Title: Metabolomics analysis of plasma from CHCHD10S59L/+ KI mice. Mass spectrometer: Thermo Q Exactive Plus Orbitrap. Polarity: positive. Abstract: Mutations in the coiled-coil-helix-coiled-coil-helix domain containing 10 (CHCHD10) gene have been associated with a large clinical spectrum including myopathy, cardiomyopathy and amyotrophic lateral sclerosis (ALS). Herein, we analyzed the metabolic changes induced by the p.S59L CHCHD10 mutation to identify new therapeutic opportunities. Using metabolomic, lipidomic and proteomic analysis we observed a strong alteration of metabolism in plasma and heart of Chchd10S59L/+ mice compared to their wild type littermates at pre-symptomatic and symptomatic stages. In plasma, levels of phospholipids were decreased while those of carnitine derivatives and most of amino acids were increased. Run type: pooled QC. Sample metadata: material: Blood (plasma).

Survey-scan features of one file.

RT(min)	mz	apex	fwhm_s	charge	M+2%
11.43	509.336	6.0e5	3	1	-
11.43	275.661	1.2e6	2	2	-
11.43	132.066	9.8e5	2	-	-
11.43	266.656	9.2e5	3	2	-
11.44	86.061	6.2e5	51	-	-
11.45	450.226	2.1e6	4	1	4
11.45	523.856	9.3e5	5	-	-
11.45	130.050	5.6e5	5	-	-
11.45	247.093	5.4e5	4	1	-
11.45	294.130	4.9e5	3	-	-
11.46	160.061	2.7e6	5	-	-
11.46	144.982	1.9e6	5	1	50
11.46	381.875	4.6e5	4	-	-
11.46	132.066	1.2e6	4	1	-
11.46	112.076	6.3e5	19	-	-
11.46	482.829	5.6e5	6	-	-
11.46	541.867	4.2e5	5	-	-
11.46	456.237	4.2e5	4	1	-
11.47	442.221	4.1e5	3	1	-
11.48	143.082	2.4e6	5	-	-
11.48	243.109	7.9e5	5	-	-
11.48	480.237	5.9e5	3	1	-
11.48	151.116	4.5e5	215	-	-
11.49	124.087	4.5e5	64	-	-
11.49	500.840	8.5e5	6	1	-
11.50	61.041	5.9e5	10	-	-
11.51	550.315	8.1e5	4	1	-
11.51	466.221	1.3e6	5	1	-
11.51	496.341	1.1e6	2	1	-
11.51	448.211	1.0e6	5	1	-
11.51	178.087	5.5e5	5	-	-
11.51	758.573	5.2e5	1	-	-
11.51	152.071	7.4e5	4	1	-
11.53	104.108	1.5e6	3	-	-
11.53	464.242	4.4e5	3	1	-
11.53	504.833	7.3e5	13	-	-
11.53	566.311	6.6e5	7	-	-
11.54	450.261	5.0e5	3	-	-
11.56	216.064	1.9e6	4	1	-
11.59	74.097	7.6e5	71	-	-
11.60	438.226	2.4e6	4	1	3
11.61	61.041	5.6e5	9	-	-
11.62	462.226	5.6e5	4	1	-
11.63	286.140	9.3e5	4	1	-
11.64	212.103	2.1e6	4	1	-
11.64	496.341	4.4e5	2	1	-
11.65	426.226	5.0e5	4	1	-
11.66	466.221	6.9e5	4	1	-
11.66	100.076	4.5e5	191	-	-
11.68	608.321	8.1e5	7	1	-
11.73	162.113	2.5e6	2	-	-
11.73	104.108	1.7e6	2	1	-
11.73	204.124	8.7e5	2	-	-
11.73	319.151	4.2e5	1	-	-
11.76	141.066	2.2e6	4	1	-
11.76	141.959	7.9e5	12	-	-
11.77	424.211	5.3e5	4	1	-
11.79	61.041	5.8e5	14	-	-
11.80	112.076	5.3e5	11	-	-
11.81	434.195	9.6e5	5	1	-
11.84	114.092	5.1e5	21	-	-
11.85	428.206	9.2e5	4	1	-
11.86	440.242	6.2e5	4	1	-
11.88	478.221	4.4e5	4	1	-
11.92	483.805	6.4e5	5	2	-
11.93	489.805	6.1e5	5	2	-
11.96	482.779	4.4e5	4	2	-
11.97	112.076	5.2e5	15	1	-
11.98	141.959	7.5e5	20	-	-
11.98	570.342	1.6e6	27	1	8
11.98	61.041	5.8e5	4	-	-
11.98	482.829	4.7e5	13	-	-
11.99	295.177	4.4e5	6	1	-
12.00	86.061	5.3e5	4	-	-
12.01	61.041	5.2e5	1	-	-
12.02	212.103	2.2e6	4	1	-
12.02	61.041	5.4e5	1	-	-
12.04	241.155	9.6e5	45	-	-
12.04	438.226	4.4e5	4	-	-
12.04	468.237	2.7e6	4	1	4
12.07	276.120	2.2e6	5	1	-
12.09	496.795	4.5e5	5	2	-
12.11	86.061	6.0e5	5	-	-
12.11	456.781	5.3e5	5	2	-
12.11	315.153	4.4e5	5	-	-
12.11	420.179	4.0e5	4	-	-
12.11	114.092	5.6e5	9	-	-
12.12	229.130	8.0e5	6	-	-
12.13	61.041	5.7e5	3	-	-
12.15	474.781	1.4e6	8	2	-
12.17	155.082	1.1e6	4	1	-
12.17	104.108	9.0e5	3	-	-
12.22	61.041	5.5e5	7	-	-
12.23	469.789	2.9e6	7	2	-
12.23	475.771	4.9e5	12	2	-
12.24	86.061	6.2e5	11	-	-
12.24	141.959	6.3e5	3	-	-
12.27	184.074	6.3e5	5	-	-
12.27	448.784	4.3e5	3	2	-
12.28	473.773	4.4e5	4	2	-
